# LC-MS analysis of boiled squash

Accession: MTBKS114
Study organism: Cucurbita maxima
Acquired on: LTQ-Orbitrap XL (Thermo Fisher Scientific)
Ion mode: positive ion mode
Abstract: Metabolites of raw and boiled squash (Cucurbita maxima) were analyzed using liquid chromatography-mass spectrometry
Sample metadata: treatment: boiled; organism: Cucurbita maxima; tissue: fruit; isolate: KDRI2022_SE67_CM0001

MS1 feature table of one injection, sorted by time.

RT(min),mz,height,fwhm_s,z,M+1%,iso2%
20.77,465.208,1.0e5,8,-,-,-
20.77,225.148,8.4e4,13,-,-,-
20.80,829.350,3.2e5,8,1,40,13
20.80,816.292,3.2e5,7,1,39,-
20.80,492.244,2.3e5,7,1,24,-
20.80,625.176,2.1e5,7,1,29,-
20.80,793.216,1.7e5,7,1,49,-
20.80,551.246,7.1e4,8,-,-,-
20.80,470.221,6.0e4,8,-,-,-
20.80,520.275,5.9e4,7,-,-,-
20.83,349.201,3.3e5,8,1,19,-
20.83,529.264,1.9e5,8,1,27,-
20.83,537.171,1.1e5,8,1,24,-
20.83,574.322,9.6e4,8,1,34,-
20.83,550.192,9.2e4,8,1,26,-
20.85,520.181,2.6e5,8,1,25,-
20.85,448.181,8.6e4,15,1,27,-
20.85,391.196,6.4e4,8,-,-,-
20.88,385.160,5.2e5,9,1,18,-
20.88,206.081,2.1e5,9,-,-,-
20.88,413.192,1.5e5,9,1,23,-
20.88,638.302,1.4e5,15,1,32,-
20.88,615.226,7.3e4,14,1,24,-
20.88,566.244,6.1e4,12,1,32,-
20.91,326.181,1.0e5,9,-,-,-
20.91,248.113,5.8e4,11,-,-,-
20.94,218.102,1.6e5,11,-,-,-
20.97,393.154,2.1e5,9,1,22,-
20.97,235.185,2.0e5,45,1,13,-
20.97,511.217,8.4e4,9,-,-,-
20.97,375.144,6.5e4,9,-,-,-
21.00,144.982,5.4e5,51,-,-,-
21.00,414.233,2.2e5,9,1,16,-
21.00,622.328,1.6e5,9,3,85,-
21.00,718.328,1.4e5,9,1,25,-
21.00,520.275,7.5e4,9,-,-,-
21.00,442.265,6.6e4,9,-,-,-
21.03,492.244,1.9e5,10,1,26,-
21.03,662.302,1.8e5,7,1,33,-
21.03,542.259,1.0e5,7,1,26,-
21.03,548.306,7.6e4,8,-,-,-
21.11,400.233,5.7e5,8,1,21,-
21.11,748.302,3.5e5,8,1,33,-
21.11,405.188,1.6e5,10,1,21,-
21.11,731.276,1.6e5,6,1,33,-
21.11,991.480,1.2e5,10,1,56,18
21.11,551.212,7.9e4,8,-,-,-
21.11,456.295,7.1e4,8,-,-,-
21.11,776.334,6.8e4,8,-,-,-
21.11,1001.515,6.6e4,6,2,87,-
21.11,782.432,6.4e4,6,-,-,-
21.11,538.213,5.7e4,8,-,-,-
21.14,546.291,1.6e5,8,1,21,-
21.14,540.244,1.6e5,8,1,30,-
21.14,762.354,1.1e5,8,1,30,-
21.14,219.101,8.8e4,8,-,-,-
21.16,408.223,4.4e5,7,1,18,-
21.16,398.202,2.4e5,12,1,15,-
21.16,183.092,2.3e5,8,-,-,-
21.16,209.154,1.5e5,10,1,9,-
21.16,436.254,1.1e5,7,-,-,-
21.16,363.165,1.1e5,13,1,19,-
21.16,143.070,1.1e5,7,-,-,-
21.16,211.133,9.0e4,8,-,-,-
21.16,426.233,8.8e4,13,1,23,-
21.19,432.259,4.6e5,8,1,21,-
21.19,225.148,3.9e5,8,1,14,-
21.19,409.183,1.0e5,9,-,-,-
21.19,931.963,7.0e4,9,2,106,-
21.19,276.180,6.7e4,9,-,-,-
21.22,544.275,2.8e5,9,1,24,-
21.22,385.185,1.0e5,10,1,16,-
21.25,352.160,1.3e5,9,1,15,-
21.25,365.196,6.5e4,15,-,-,-
21.28,460.181,1.7e5,9,1,19,-
21.28,681.277,8.9e4,9,1,47,-
21.28,147.044,8.6e4,9,-,-,-
21.28,281.102,8.2e4,9,-,-,-
21.28,612.286,6.1e4,16,1,28,-
21.31,673.307,3.3e5,7,1,29,-
21.31,691.317,2.8e5,9,1,34,-
21.31,657.312,2.5e5,9,1,34,-
21.31,674.338,2.3e5,9,1,24,-
21.31,394.243,2.0e5,7,1,15,-
21.31,683.292,1.4e5,12,1,30,-
21.31,736.375,1.3e5,9,1,32,-
21.33,389.217,2.7e5,12,1,20,-
21.33,449.192,1.1e5,12,1,17,-
21.33,702.369,8.0e4,9,1,43,-
21.36,452.285,3.7e5,12,1,22,-
21.36,218.102,1.3e5,9,-,-,-
21.36,429.209,1.1e5,12,1,20,-
21.36,581.816,1.1e5,7,2,50,-
21.36,550.249,9.9e4,9,1,28,-
21.39,518.259,3.1e5,9,1,25,-
21.39,235.185,1.6e5,46,1,24,-
21.39,490.228,1.2e5,9,1,27,-
21.39,207.138,1.0e5,7,-,-,-
21.39,495.183,7.5e4,9,-,-,-
21.39,578.280,5.9e4,9,-,-,-
21.42,450.233,5.3e5,9,1,21,-
21.42,243.123,4.3e5,9,1,13,-
21.42,207.102,3.1e5,9,1,10,-
21.42,427.157,2.2e5,9,1,31,-
21.42,405.175,1.6e5,7,1,16,-
21.42,665.282,1.2e5,9,1,37,-
21.42,826.370,9.6e4,7,-,-,-
21.42,1012.500,8.3e4,9,2,93,-
21.42,165.091,5.9e4,10,-,-,-
21.42,466.089,5.8e4,7,-,-,-
21.48,235.175,1.6e5,46,-,-,-
21.48,511.282,6.9e4,7,-,-,-
21.51,480.984,5.9e4,164,-,-,-
21.56,515.278,8.2e4,7,-,-,-
21.59,144.982,5.4e5,15,-,-,-
21.62,406.243,6.0e4,10,-,-,-
21.62,446.238,6.0e4,7,-,-,-
21.62,227.164,5.9e4,14,-,-,-
21.65,407.167,3.0e5,9,1,19,-
21.65,402.212,2.1e5,9,1,19,-
21.65,460.181,1.2e5,9,1,22,-
21.71,343.117,1.3e5,9,-,-,-
21.71,683.292,1.1e5,11,-,-,-
21.76,438.233,2.8e5,12,1,21,-
21.76,307.102,2.4e5,12,1,10,-
21.76,415.157,8.7e4,12,1,18,-
21.76,163.060,6.9e4,16,-,-,-
21.79,170.118,3.1e5,9,1,10,-
21.79,651.266,7.6e4,9,1,30,-
21.82,689.279,4.8e5,9,1,37,-
21.82,479.129,2.5e5,7,1,19,-
21.82,538.228,1.7e5,9,1,30,-
21.82,503.191,1.7e5,9,1,28,-
21.82,712.355,1.6e5,10,1,38,9
21.82,561.290,1.6e5,9,1,25,-
21.82,541.281,1.4e5,67,-,-,-
21.85,375.165,6.1e4,12,-,-,-
21.88,514.239,3.5e5,7,1,20,-
21.88,540.244,1.8e5,9,1,26,-
21.88,491.163,1.2e5,7,-,-,-
21.88,219.101,1.1e5,9,-,-,-
21.88,434.275,8.7e4,9,-,-,-
21.91,144.982,5.4e5,14,-,-,-
21.91,599.263,1.1e5,9,1,39,-
21.91,473.202,1.0e5,19,-,-,-
21.91,564.229,6.8e4,9,-,-,-
21.91,235.169,5.8e4,38,-,-,-
21.97,377.134,3.8e5,7,1,16,-
21.97,639.301,2.6e5,10,1,36,-
21.97,1147.573,9.0e4,12,2,125,-
21.99,443.170,5.0e5,9,1,26,-
21.99,333.206,3.1e5,8,1,19,-
21.99,697.304,3.0e5,12,1,33,6
21.99,331.190,2.0e5,10,1,23,-
21.99,1204.611,1.6e5,8,1,62,23
21.99,511.254,1.4e5,10,1,26,-
21.99,315.195,1.3e5,8,1,20,-
21.99,1366.665,1.2e5,9,1,74,34
21.99,357.138,9.6e4,10,2,40,-
21.99,367.211,9.5e4,10,1,17,-
21.99,290.074,8.2e4,437,-,-,-
21.99,477.248,8.1e4,9,-,-,-
21.99,1187.585,7.6e4,7,1,71,-
21.99,1283.596,6.9e4,10,1,65,27
21.99,495.259,6.6e4,12,1,29,-
21.99,493.243,6.2e4,9,1,25,-
21.99,385.637,5.7e4,10,2,46,-
22.02,102.128,5.2e5,64,-,-,-
22.02,305.211,3.4e5,8,1,19,-
22.02,558.327,1.7e5,8,1,33,-
22.02,535.251,1.2e5,8,1,29,-
22.02,478.264,1.2e5,8,1,24,-
22.02,543.280,1.1e5,7,-,-,-
22.02,578.317,1.0e5,7,-,-,-
22.02,1066.546,7.7e4,7,2,121,-
22.02,1121.544,5.9e4,10,1,69,-
22.05,144.982,5.6e5,20,-,-,-
22.05,748.302,1.8e5,9,1,34,-
22.05,827.335,7.7e4,10,1,30,-
22.08,566.244,1.0e5,9,1,22,-
22.11,689.279,1.6e5,9,1,33,-
22.11,712.355,1.5e5,9,1,36,-
22.11,245.138,5.8e4,9,-,-,-
22.14,424.218,1.5e5,9,-,-,-
22.14,174.128,1.4e5,747,-,-,-
22.14,227.128,1.2e5,9,-,-,-
22.14,349.139,1.1e5,9,-,-,-
22.14,452.249,5.9e4,9,-,-,-
22.17,349.201,4.0e5,9,1,16,-
22.17,414.233,2.5e5,7,-,-,-
22.17,319.190,2.2e5,7,1,17,-
22.17,365.196,1.7e5,9,-,-,-
22.17,572.306,1.5e5,7,-,-,-
22.17,527.249,1.2e5,7,1,27,-
22.17,549.230,9.9e4,7,1,32,-
22.17,347.185,9.2e4,7,-,-,-
22.17,402.176,7.2e4,9,-,-,-
22.17,442.264,6.7e4,7,-,-,-
22.17,301.180,6.5e4,7,-,-,-
22.20,374.144,3.1e5,9,1,15,-
22.20,572.234,6.8e4,7,-,-,-
22.22,426.233,1.0e5,7,-,-,-
22.22,454.264,6.7e4,9,-,-,-
22.25,231.159,8.1e4,10,-,-,-
22.28,411.199,5.4e5,8,1,21,-
22.28,799.409,2.7e5,6,1,40,-
22.28,307.102,2.0e5,8,-,-,-
22.28,227.164,1.8e5,8,1,9,-
22.28,389.217,1.6e5,8,1,20,-
22.28,794.453,1.5e5,6,1,46,-
22.28,427.173,7.5e4,8,-,-,-
22.28,234.599,6.5e4,8,-,-,-
22.28,151.112,6.4e4,8,-,-,-
22.31,422.202,7.5e4,8,-,-,-
22.31,378.044,5.8e4,66,-,-,-
22.33,324.144,6.4e4,8,-,-,-
22.33,341.171,6.0e4,8,-,-,-
22.36,393.154,2.4e5,8,1,20,-
22.42,144.982,5.2e5,25,-,-,-
22.42,540.612,3.8e5,113,3,83,-
22.42,551.351,8.2e4,66,2,64,-
22.48,554.244,1.6e5,7,1,23,-
22.48,375.165,8.7e4,7,-,-,-
22.53,181.122,4.5e5,10,1,10,-
22.53,728.276,3.8e5,10,1,32,10
22.53,549.196,8.9e4,10,1,26,-
22.53,453.116,7.2e4,8,-,-,-
22.53,756.307,5.9e4,10,1,41,-
22.56,437.142,5.6e5,8,1,19,-
22.56,289.092,2.9e5,8,1,12,-
22.56,846.339,2.7e5,6,1,34,-
22.56,163.060,2.3e5,9,-,-,-
22.56,348.129,1.7e5,8,-,-,-
22.56,415.160,1.6e5,8,1,19,-
22.56,485.123,1.6e5,8,1,25,-
22.56,127.039,1.4e5,13,-,-,-
22.56,595.166,1.1e5,8,1,21,-
22.56,1017.492,1.1e5,9,2,118,-
22.56,379.139,1.1e5,9,-,-,-
22.56,476.074,9.6e4,8,-,-,-
22.56,459.124,9.5e4,9,-,-,-
22.56,1023.434,9.3e4,9,1,75,23
22.56,518.259,8.5e4,8,1,29,-
22.56,271.081,8.3e4,9,-,-,-
22.56,227.057,8.2e4,9,2,22,-
22.56,760.321,6.6e4,8,-,-,-
22.56,851.295,6.4e4,6,-,-,-
22.56,1103.702,6.1e4,147,-,-,-
22.58,536.234,7.7e4,9,-,-,-
22.61,705.253,1.2e5,11,1,41,-
22.61,1275.571,8.7e4,11,1,88,38
22.63,252.086,1.7e5,9,1,11,-
22.63,366.644,6.4e4,8,2,41,-
22.66,315.134,1.9e5,8,1,15,-
22.66,235.176,1.3e5,14,-,-,-
22.66,412.217,1.2e5,14,1,22,-
22.66,356.097,9.9e4,8,-,-,-
22.66,667.279,5.9e4,17,-,-,-
22.69,225.148,2.3e5,8,1,15,-
22.69,387.201,1.5e5,8,-,-,-
22.71,409.183,1.2e5,8,-,-,-
22.71,349.201,6.6e4,10,-,-,-
22.74,625.176,3.9e5,8,1,29,-
22.74,690.333,6.5e4,8,1,23,-
22.77,473.202,1.7e5,9,1,27,-
22.77,592.260,1.2e5,6,-,-,-
22.77,695.292,9.5e4,8,1,40,-
22.77,233.117,6.3e4,13,-,-,-
22.77,235.168,5.8e4,31,-,-,-
22.77,251.128,5.8e4,9,-,-,-
22.79,665.282,3.7e5,11,1,35,-
22.79,574.249,3.3e5,8,1,27,-
22.79,346.131,7.0e4,8,2,37,-
22.79,377.159,6.5e4,6,-,-,-
22.79,602.281,5.9e4,9,1,32,-
22.82,528.244,2.1e5,8,1,23,-
22.82,393.154,8.7e4,8,1,29,-
22.82,633.255,7.9e4,8,1,34,-
22.82,365.196,6.9e4,10,-,-,-
22.82,764.355,5.9e4,8,1,27,-
22.84,524.270,3.6e5,8,1,27,-
22.84,490.228,2.6e5,10,1,20,-
22.84,676.354,1.2e5,8,1,31,-
22.84,552.301,6.6e4,8,-,-,-
22.87,472.254,6.0e5,8,1,23,-
22.87,444.223,3.4e5,8,1,22,-
22.87,449.178,3.0e5,8,1,22,-
22.87,247.133,1.8e5,8,1,14,-
22.87,265.143,1.2e5,10,1,19,-
22.87,427.196,1.0e5,8,1,17,-
22.87,758.287,6.5e4,8,-,-,-
22.90,495.197,1.0e5,8,-,-,-
22.93,540.207,2.0e5,8,1,26,-
22.93,413.217,7.6e4,8,-,-,-
22.98,158.003,5.7e5,37,-,-,-
23.07,416.264,3.9e5,15,1,23,-
23.07,438.233,2.5e5,10,1,19,-
23.07,354.176,1.7e5,11,1,15,-
23.07,235.175,1.4e5,21,-,-,-
23.07,478.207,8.2e4,10,1,30,-
23.07,281.117,7.0e4,8,-,-,-
23.07,466.264,6.7e4,10,1,25,-
23.12,319.129,1.2e5,8,-,-,-
23.15,144.982,5.5e5,23,-,-,-
23.15,526.192,9.9e4,8,1,19,-
23.15,475.217,7.2e4,17,1,23,-
23.17,665.282,3.0e5,10,1,34,-
23.17,209.154,1.1e5,16,-,-,-
23.23,633.255,1.2e5,8,1,37,-
23.23,235.192,6.8e4,80,1,12,-
23.26,369.191,4.2e5,8,1,22,-
23.26,658.343,2.8e5,8,1,37,-
23.26,414.248,2.2e5,10,1,24,-
23.26,191.143,1.0e5,10,-,-,-
23.28,235.175,1.3e5,21,-,-,-
23.31,377.180,3.2e5,10,1,18,-
23.31,417.173,1.1e5,8,1,22,-
23.31,668.301,8.3e4,8,-,-,-
23.31,307.102,6.1e4,10,-,-,-
23.31,488.212,5.8e4,8,-,-,-
23.34,233.117,5.8e5,7,1,13,1
23.34,251.128,5.7e5,7,1,11,-
23.34,431.191,4.9e5,7,1,24,-
23.34,440.249,3.6e5,8,1,19,-
23.34,453.173,2.8e5,8,1,23,-
23.34,878.402,1.7e5,7,1,44,-
23.34,143.070,1.1e5,8,-,-,-
23.34,205.122,1.0e5,10,-,-,-
23.34,1025.507,9.8e4,8,2,99,-
23.34,861.375,8.7e4,7,-,-,-
23.34,413.180,6.7e4,10,1,19,-
23.34,842.402,6.3e4,7,-,-,-
23.34,492.105,5.9e4,10,-,-,-
23.37,695.292,1.6e5,13,1,33,-
23.37,492.244,9.9e4,28,1,26,-
23.37,778.313,6.3e4,12,1,43,-
23.40,317.149,3.1e5,8,1,19,-
23.40,434.238,1.7e5,8,1,23,-
23.45,207.138,2.8e5,10,1,11,-
23.48,416.264,2.9e5,13,1,24,-
23.48,393.188,6.0e4,10,-,-,-
23.51,158.003,5.4e5,26,-,-,-
23.51,193.086,4.7e5,10,1,12,-
23.51,371.206,3.4e5,10,1,20,-
23.51,161.060,6.7e4,8,-,-,-
23.51,443.170,6.3e4,10,1,24,-
23.53,210.089,1.1e5,11,1,10,-
23.56,144.982,5.4e5,20,-,-,-
23.59,660.286,2.0e5,8,1,34,-
23.59,776.334,5.9e4,8,-,-,-
23.61,291.097,7.0e4,8,-,-,-
23.64,534.218,2.5e5,13,1,23,-
23.64,412.218,2.1e5,8,1,21,-
23.64,499.181,1.5e5,11,1,21,-
23.64,742.292,1.3e5,10,1,40,-
23.64,440.249,1.1e5,10,-,-,-
23.64,562.249,6.6e4,15,1,31,-
23.64,377.180,6.3e4,8,-,-,-
23.67,478.265,2.6e5,10,1,20,-
23.67,217.191,1.9e5,16,1,10,-
23.67,271.154,1.8e5,8,1,13,-
23.67,253.143,1.4e5,8,1,13,-
23.67,455.189,8.4e4,8,1,18,-
23.67,676.317,7.2e4,8,-,-,-
23.67,433.207,7.0e4,8,-,-,-
23.69,172.133,2.2e5,15,1,8,-
23.75,241.203,5.6e5,7,2,30,-
23.75,144.982,5.0e5,12,-,-,-
23.75,481.400,3.9e5,7,1,29,-
23.75,235.174,1.7e5,41,-,-,-
23.78,497.199,4.8e5,8,1,20,-
23.78,966.454,1.1e5,6,-,-,-
23.78,1047.520,9.1e4,8,2,71,-
23.78,554.223,8.2e4,8,1,26,-
23.78,321.144,7.9e4,8,-,-,-
23.78,296.243,6.8e4,23,1,16,-
23.78,513.173,6.6e4,8,-,-,-
23.80,257.175,3.7e5,8,1,12,-
23.80,436.254,3.2e5,8,1,24,-
23.80,419.227,3.0e5,8,1,24,-
23.80,464.285,2.4e5,10,1,23,-
23.80,163.075,1.7e5,8,-,-,-
23.80,441.209,9.7e4,8,-,-,-
23.80,131.049,7.7e4,8,-,-,-
23.83,476.249,1.8e5,10,1,25,-
23.86,656.328,1.6e5,7,1,43,-
23.86,504.280,7.0e4,10,-,-,-
23.86,684.359,6.3e4,7,1,54,-
23.86,116.107,6.3e4,93,-,-,-
23.92,440.249,1.3e5,8,1,27,-
23.94,416.191,2.0e5,9,1,18,-
24.00,667.297,5.4e5,8,1,37,6
24.00,712.355,3.4e5,8,1,38,6
24.00,689.279,1.5e5,10,1,39,-
24.00,687.263,6.1e4,8,-,-,-
24.06,351.216,3.2e5,8,1,22,-
24.06,451.157,2.5e5,8,1,28,-
24.06,307.102,1.6e5,8,1,10,-
24.08,701.279,3.7e5,8,1,38,8
24.08,411.165,3.5e5,8,1,20,-
